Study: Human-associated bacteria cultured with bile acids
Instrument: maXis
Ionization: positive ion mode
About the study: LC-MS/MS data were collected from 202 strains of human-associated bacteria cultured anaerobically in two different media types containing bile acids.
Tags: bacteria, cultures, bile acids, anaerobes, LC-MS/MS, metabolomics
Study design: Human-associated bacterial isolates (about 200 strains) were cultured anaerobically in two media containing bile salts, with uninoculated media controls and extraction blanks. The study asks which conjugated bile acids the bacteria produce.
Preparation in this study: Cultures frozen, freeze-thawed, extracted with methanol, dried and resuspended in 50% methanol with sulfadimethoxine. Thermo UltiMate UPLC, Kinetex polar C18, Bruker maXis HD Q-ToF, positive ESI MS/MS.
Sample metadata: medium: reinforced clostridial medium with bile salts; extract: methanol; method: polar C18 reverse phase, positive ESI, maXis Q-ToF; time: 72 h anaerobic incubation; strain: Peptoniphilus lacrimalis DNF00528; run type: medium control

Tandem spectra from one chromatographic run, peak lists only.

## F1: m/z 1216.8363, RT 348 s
437.2591/303;438.2690/74;823.5424/1000;824.5458/617
825.5486/187;826.5564/46;829.5616/580;830.5630/235
831.5768/40

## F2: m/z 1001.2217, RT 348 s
357.2747/181;358.2770/50;421.2702/33;599.4128/66
599.9066/35;600.4213/74;608.4191/1000;608.9208/959
609.4247/412;609.9262/83;610.4227/50;657.2850/33
805.5524/41;823.5581/89;824.5496/33

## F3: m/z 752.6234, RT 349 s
146.0131/50;357.2716/36;360.3204/387;361.3165/126
363.1738/47;415.2799/1000;416.2823/144;417.2782/55
423.4420/43;433.2895/91;434.2923/86;435.2952/42
437.1794/46;437.2596/40;450.2177/47;494.2162/58
549.2416/31;585.1011/47;609.2153/44;639.8104/71
659.6229/46;665.3438/34;669.9155/87;685.2313/87
732.5660/47

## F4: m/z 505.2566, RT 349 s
83.0664/87;128.9398/78;153.9739/148;189.1581/141
215.1722/92;255.1956/87;266.8767/83;376.1606/92
381.2498/121;382.2380/97;391.1719/87;393.1769/109
397.2520/97;398.2848/99;404.1833/80;406.1780/99
412.0530/63;413.2332/143;431.2285/99;432.2368/78
433.2723/119;434.0636/53;437.2587/1000;438.2699/376
441.2545/95;449.2535/151;456.2689/49;458.1512/61
463.1154/102;467.2610/61;468.1909/63;502.3870/90

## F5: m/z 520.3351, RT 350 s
87.0838/58;90.9572/70;104.0913/124;115.9397/51
124.9811/55;139.0653/75;150.1240/58;159.1026/66
181.0151/64;184.0612/346;224.0785/73;333.1622/73
343.1832/58;386.7138/57;395.1923/57;395.2163/55
397.2422/88;412.3031/61;413.2310/295;414.2466/108
415.2350/73;415.2810/100;416.2688/64;431.2411/889
432.2438/166;433.2535/63;434.2457/72;447.2349/60
449.2534/1000;450.2649/151;452.2511/60;453.2439/102
467.2651/310;468.2623/66;477.2642/76;509.2253/55

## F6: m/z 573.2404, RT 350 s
100.9291/78;185.0995/89;225.9882/96;233.0992/81
237.1024/48;303.9385/81;357.2674/94;361.3281/155
374.7008/139;407.8825/81;415.2683/63;431.2305/94
432.2526/163;437.2566/1000;438.2663/159;439.2627/150
449.2492/179;449.5153/72;452.7556/52;455.3083/72
456.0611/44;467.2655/68;485.3073/68;493.2881/61
505.2488/294;506.2563/148;511.2341/85;514.1594/107
527.1341/100;531.1837/59;570.2446/70

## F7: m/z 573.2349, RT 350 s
86.0779/112;168.0702/57;177.0621/59;221.1054/55
234.0654/81;263.1265/45;369.1952/75;389.7473/81
407.7917/65;416.2744/61;420.2414/79;429.2010/61
433.2906/153;434.2784/59;437.2599/1000;437.3028/63
438.2572/336;441.0930/55;449.2539/334;450.2867/92
456.2673/73;483.8657/83;505.2448/250;523.0995/90
523.2747/55;527.1630/69;527.2304/57;528.2468/65
529.1968/47;558.2258/53;562.2616/81;570.3411/65

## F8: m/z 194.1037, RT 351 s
79.0340/70;81.0500/82;86.9186/45;107.0312/532
107.0658/47;109.0829/45;124.0941/48;135.0289/1000
165.1308/42;194.1069/137

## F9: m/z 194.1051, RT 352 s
77.0224/51;83.9553/57;86.9250/51;103.0365/53
107.0310/366;109.0213/50;134.9217/45;135.0285/1000
135.0774/61;136.0310/182;149.9951/65;167.9616/67
176.0492/67;194.1037/123

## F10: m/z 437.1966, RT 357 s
90.9568/912;133.0863/702;180.0747/772;185.8737/438
204.9179/474;223.9472/842;229.1848/1000;240.9154/649
268.9901/860;285.1046/579;303.1154/526;377.2246/772
393.2743/368;395.2426/561;420.3503/561;435.1935/614
435.2311/509

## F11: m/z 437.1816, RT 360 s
123.0973/82;135.1032/99;163.0191/89;181.0389/70
184.8757/51;226.9422/75;246.9815/135;259.0796/82
277.0613/101;324.9615/108;336.9171/89;339.2011/80
340.2627/87;361.2197/75;435.2212/94;437.1879/1000

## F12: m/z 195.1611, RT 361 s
83.0307/65;95.0314/83;97.0211/71;107.0313/907
108.0344/78;108.9839/72;111.9306/71;112.0083/72
121.0104/62;126.9889/59;135.0274/1000;136.0299/137
138.0872/33;138.9328/74;139.0951/47;140.0573/59

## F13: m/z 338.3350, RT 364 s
81.0509/324;83.0310/285;83.0656/1000;85.0811/350
86.0393/343;86.0769/117;93.0515/429;95.0666/445
96.0683/133;97.0471/314;97.0826/613;98.0839/112
100.0591/432;107.0681/277;109.0852/638;111.0621/307
111.1002/230;114.0726/167;121.0835/235;122.0886/120
125.1169/97;128.0902/280;135.1009/324;142.1092/235
149.1162/371;150.1215/115;170.1384/223;177.1497/105
210.2099/92;226.2109/128;247.0970/108;296.3270/138
303.2905/121;320.3174/154;321.3128/317;338.3344/296

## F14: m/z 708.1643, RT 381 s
120.9703/228;124.0328/251;128.9377/192;158.9520/521
174.9343/234;184.0580/216;190.9268/239;200.9230/234
209.1344/347;225.0968/222;232.9330/210;248.8645/317
252.9528/264;275.0826/251;292.8615/245;294.8376/281
296.8890/239;302.8466/293;311.8422/222;315.1823/228
324.9512/287;364.9488/222;372.7875/305;378.9101/323
409.1078/269;430.2115/216;439.2118/293;441.2198/222
444.7809/347;448.8927/198;457.8660/299;595.3049/264
647.0032/210;651.3414/198;706.2231/203;708.1697/1000

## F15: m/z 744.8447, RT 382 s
122.9299/96;130.9407/113;200.9398/1000;226.9426/209
235.1218/115;268.9311/72;281.9946/118;310.8015/113
310.9160/161;318.8650/91;326.9078/70;329.9845/89
334.8557/131;336.9219/327;340.9268/142;347.2940/80
360.8564/102;404.9129/169;406.9156/64;407.2238/129
408.9793/80;411.1474/94;412.1522/94;414.9077/105
415.2708/89;427.8314/105;430.8246/78;460.2167/94
563.3241/86;606.7288/91;611.2106/99;630.7343/67
641.7444/113;665.0179/86;675.6335/75;718.7927/129

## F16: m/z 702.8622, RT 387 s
90.9578/81;158.9490/186;200.9396/142;210.1759/42
213.1107/47;226.9409/1000;256.9965/62;315.1757/54
351.0937/54;359.0148/37;360.3224/55;361.3264/194
362.8412/44;364.9120/60;365.1266/94;368.1331/34
409.1301/49;432.8528/67;447.1082/44;448.9645/65
452.9247/90;461.0913/57;462.8459/62;486.8971/59
488.7985/49;498.8314/46;502.5516/41;519.1191/65
535.2939/64;546.8399/57;578.8378/39;583.2865/50
608.0261/68;635.1817/37;695.6030/59;701.1104/47

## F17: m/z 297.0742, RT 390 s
90.9572/1000;159.0979/93;180.0613/71;184.8715/102
191.0569/50;217.1818/68;226.9406/102;235.1768/105
240.0730/61;266.9850/93;277.1535/84;281.0356/102
283.0224/187

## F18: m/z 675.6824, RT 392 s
83.0658/38;109.0846/56;118.0317/43;122.0530/58
128.9402/138;139.0226/67;152.1343/60;158.9547/66
166.0800/54;181.1227/59;200.9416/1000;201.9408/60
202.0155/62;220.0217/50;223.0708/46;231.0394/40
232.9203/40;263.9024/44;264.9197/52;305.2414/63
321.3069/47;335.1600/40;335.2182/52;336.9207/365
338.3366/149;339.3407/38;358.8394/48;360.3228/77
363.1723/44;379.2440/78;402.9300/52;404.9067/102
434.9081/52;439.1967/39;543.2568/52;600.3702/58

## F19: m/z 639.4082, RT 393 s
90.9584/89;128.9320/73;139.0970/55;179.0618/64
200.9491/68;226.9421/41;230.9525/46;259.1000/52
264.0930/55;294.8615/62;301.1125/102;301.1508/93
319.1535/55;346.8690/61;352.9033/62;442.8765/55
473.3678/43;499.2988/80;522.8095/107;529.1006/36
561.1505/62;567.2672/59;596.9248/84;619.1147/55
621.1409/70;626.1639/57;639.4125/1000

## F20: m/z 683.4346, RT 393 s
158.9485/112;162.0780/62;200.9404/172;216.8931/50
216.9348/97;226.9374/58;246.1273/65;255.0351/58
320.8546/84;321.8494/50;329.2392/90;343.1263/52
392.2266/43;408.9227/71;411.0867/50;414.1031/52
420.8954/73;423.2279/65;459.1913/73;507.3501/47
556.7742/58;556.8776/48;585.4335/45;621.1619/76
662.8684/65;670.9724/58;679.4241/76;680.5168/63
680.7514/43;683.4301/1000

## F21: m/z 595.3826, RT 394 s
87.0250/93;148.0147/78;151.0574/66;158.9474/127
184.8761/76;194.9500/57;200.9397/98;214.9289/91
226.9419/229;252.8661/301;252.9511/66;254.8614/45
262.8998/55;281.2426/60;303.8192/45;311.2767/59
312.2914/49;320.0723/108;320.8576/87;322.8724/53
324.8887/59;333.1737/98;337.1816/59;338.3286/76
344.8745/59;369.2484/49;378.9416/81;388.8289/62
426.8138/78;489.8225/57;526.0920/49;530.3153/72
543.3582/74;591.3693/55;593.3455/72;595.3840/1000

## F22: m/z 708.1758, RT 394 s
158.9458/449;174.9397/933;200.9433/595;203.1291/360
216.9082/270;219.2216/303;226.9378/1000;230.9470/281
238.2036/427;252.1996/360;256.9464/528;300.9922/472
301.1968/393;315.2644/360;321.8603/629;362.0280/427
369.2255/393;372.2558/382;377.2508/382;379.9192/573
380.9971/292;404.9122/483;430.9066/382;436.8995/360
437.1881/820;438.8668/337;448.1842/348;476.1217/416
499.8330/494;509.1359/314;540.8974/360;545.1576/292
590.7900/416;634.8687/281;640.9965/314;706.4745/292

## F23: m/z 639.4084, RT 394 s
90.9594/206;123.0675/152;199.0305/85;200.9446/162
226.9427/97;227.9571/142;256.9528/60;264.9241/127
268.9272/80;283.2522/107;294.8538/52;295.1076/114
299.1552/70;301.1291/82;305.1624/52;310.9195/142
337.1765/70;347.2039/72;353.2523/82;409.1000/102
413.2022/60;498.8357/62;567.3051/52;579.3020/70
586.3177/65;636.4421/87;637.1150/62;637.2442/95
637.4381/67;639.4054/1000

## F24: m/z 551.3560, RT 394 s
90.9577/64;140.0514/58;158.9478/50;183.0804/62
246.0884/75;274.1302/48;309.1259/48;329.1866/44
358.8308/54;371.0927/67;437.2487/81;438.2510/71
465.2390/52;481.2451/98;533.4440/42;548.3800/64
551.3511/1000

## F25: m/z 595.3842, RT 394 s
148.9185/77;158.9513/71;191.0566/102;200.9454/206
202.8814/113;252.8647/423;254.8662/121;259.9821/118
260.8810/93;285.0018/55;293.1609/118;311.2841/269
320.6594/113;320.8571/151;324.8055/148;340.1437/88
340.8054/63;346.7861/165;360.3226/91;366.8588/66
373.0734/146;373.2008/110;388.8444/102;389.8363/93
391.2123/77;409.1039/102;503.1886/115;506.3154/88
550.9828/96;558.1637/58;577.0437/69;577.4321/60
593.3636/102;595.3773/1000

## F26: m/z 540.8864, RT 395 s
90.9604/107;93.0530/43;129.9409/42;130.1439/79
135.0613/54;158.9502/40;184.8746/46;196.0001/43
200.9404/1000;220.0807/64;226.8698/57;234.8947/32
250.8621/45;274.2603/46;279.1432/82;282.2827/64
283.2542/52;285.2988/36;285.9991/31;311.2848/91
312.2986/61;334.3059/47;336.9214/36;339.1509/33
350.0251/41;369.2130/47;481.2208/43;483.2334/45
528.4973/56;538.4615/33;539.2650/47

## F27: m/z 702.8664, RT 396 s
80.9257/79;90.9570/156;128.9398/73;158.9475/68
164.9995/98;172.1038/89;184.0598/95;184.8768/149
200.9407/129;226.1425/52;226.8622/135;226.9402/1000
226.9823/79;227.1108/79;227.9495/112;326.9096/87
359.0294/143;360.3114/75;361.0232/75;361.1711/127
362.2201/81;362.3281/243;362.8492/127;365.1340/60
375.2386/64;420.9008/68;421.8940/62;430.8414/64
439.4116/71;470.7514/48;485.2717/100;498.8054/62
586.1859/98;596.8868/79;634.7958/71;699.4493/52

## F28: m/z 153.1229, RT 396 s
96.0611/213;110.0550/46;113.0895/64;114.0782/62
124.8687/41;125.0939/126;127.0693/56;136.0693/65
153.1234/1000

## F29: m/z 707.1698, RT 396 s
90.9592/107;105.0490/83;158.9444/79;174.9402/98
181.0688/81;200.9368/219;210.0035/92;216.9213/72
226.9415/280;240.9887/72;253.8718/70;266.9891/109
288.1365/77;296.8474/79;302.1485/72;310.9216/70
321.0053/88;346.7741/179;362.8486/72;368.8926/74
374.8746/70;377.2435/79;391.1673/83;420.8116/90
431.8423/77;438.1475/77;439.1508/72;442.8832/83
453.1631/72;462.8056/98;505.8076/88;507.2992/77
535.3295/77;548.3232/81;703.4741/79;707.1651/1000

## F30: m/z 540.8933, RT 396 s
90.9576/147;105.0545/63;121.0099/56;137.1131/55
158.9500/87;184.8785/72;200.8076/40;200.9378/1000
201.9455/38;202.9423/47;205.0120/65;226.9366/69
227.9406/40;252.8697/44;253.8672/63;256.2528/137
265.0105/51;271.2161/38;271.9802/37;284.2853/140
285.2829/45;312.2851/31;314.2961/42;336.9204/119
378.9195/74;469.2211/32;503.1447/37;538.2490/33
539.2865/56

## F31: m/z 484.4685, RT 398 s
81.0759/46;88.0364/64;88.0561/55;90.9551/62
102.0753/48;106.0699/41;113.0496/64;130.0254/48
200.1944/93;212.2223/33;228.2196/1000;229.2245/100
240.2494/48;246.2303/30;255.2312/87;256.2202/48
256.2541/218;257.2617/151;274.2621/41;283.2540/952
284.2576/93;284.2901/60;285.2561/33;298.1084/64
300.8621/46;302.8178/39;311.2895/99;340.2367/35
372.8973/60;438.2538/36;465.2923/57;466.4577/57
482.2539/62;484.4720/325

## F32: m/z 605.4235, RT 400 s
128.9355/64;155.0872/42;158.9504/84;164.9026/40
174.9420/45;188.0916/51;200.8480/35;200.9402/1000
226.9370/86;234.9047/60;242.8344/35;264.9185/83
290.8393/40;302.8547/53;336.9206/148;356.8259/51
378.9159/31;431.5215/31;438.2544/56;605.4163/204

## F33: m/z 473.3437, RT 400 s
95.0664/58;134.0018/42;158.9510/44;185.8799/45
200.9387/328;203.1580/45;219.1615/54;226.9368/54
265.0932/51;268.8537/71;338.2216/34;399.1289/57
453.2656/63;470.2538/38;471.3445/93;473.3444/1000

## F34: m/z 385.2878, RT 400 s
180.8712/93;182.9506/86;184.8804/161;185.8764/69
250.1721/89;315.1870/122;327.0573/66;383.2588/62
385.2870/1000

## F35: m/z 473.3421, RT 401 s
90.9558/93;129.0381/79;134.9866/57;158.9505/57
184.8736/111;198.9869/53;200.9406/523;370.8571/77
429.3203/49;458.2182/79;470.3065/53;471.2643/51
471.3130/87;473.3414/1000

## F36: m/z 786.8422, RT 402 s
124.9809/114;134.9877/93;158.9533/93;174.9475/139
184.0641/419;200.9395/806;204.0250/86;226.9397/88
242.9270/217;305.2388/81;310.9214/1000;336.9176/146
338.9211/78;358.8305/106;378.9120/783;379.9090/106
381.2953/88;388.8571/83;408.0596/91;420.8991/93
430.9095/86;442.8918/81;443.0085/109;446.8951/541
448.8445/83;451.1209/93;514.8906/237;648.6420/114
655.5993/106;666.9607/99;687.1602/81;713.9650/106
744.7831/101;744.8466/78;783.5564/88;784.4387/86

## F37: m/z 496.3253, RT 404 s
80.9254/63;83.0410/182;90.9573/818;128.9351/65
158.9496/938;176.9578/65;184.8801/119;200.9332/71
220.1304/73;226.8638/117;226.9417/1000;229.0365/46
238.9108/37;256.2326/74;321.2374/63;342.0823/86
355.2721/63;357.1447/93;359.1676/58;360.2026/50
437.2035/61;440.1987/41;493.2349/106;493.3120/104
493.3530/108;496.3280/258

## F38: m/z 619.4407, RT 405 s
140.1225/71;158.9484/79;181.0735/71;211.0338/113
223.1170/71;227.9454/67;252.8649/81;254.8621/102
279.0520/71;283.8105/73;284.8399/69;292.9274/102
303.2927/73;306.9246/73;316.9932/61;324.0819/73
331.9508/77;349.0883/115;374.9004/75;395.9687/63
399.2145/73;414.9720/69;415.7710/90;415.9639/65
435.9778/75;455.9958/65;468.9604/73;475.9927/225
477.9867/278;505.3037/77;540.0005/90;540.0340/100
551.2650/71;558.0127/121;617.4296/194;619.4393/1000

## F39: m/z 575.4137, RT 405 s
90.9589/131;141.0399/85;159.9519/103;184.8734/76
200.9392/234;232.9002/69;237.1319/96;249.1678/50
250.1711/71;273.1425/76;288.1462/92;317.2384/85
335.2076/53;341.0192/96;343.1894/94;346.7849/316
373.1618/69;373.2354/73;384.9909/71;405.7354/126
410.0931/55;414.7873/76;437.1904/213;450.5017/83
483.2935/57;507.3033/87;556.3979/69;572.4257/83
573.3492/87;573.3930/80;575.4083/1000

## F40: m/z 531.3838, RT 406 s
90.9567/115;147.1058/106;158.9501/153;160.9540/60
173.0615/58;190.9158/75;198.9953/75;200.9442/173
226.8761/168;226.9486/159;252.8620/175;263.8553/53
278.1929/86;283.2630/93;349.1724/49;361.2272/89
390.2715/58;425.7538/97;446.3264/71;474.3332/75
496.3261/93;498.1508/75;498.3110/77;516.3066/111
528.2369/44;529.2775/49;531.3801/1000
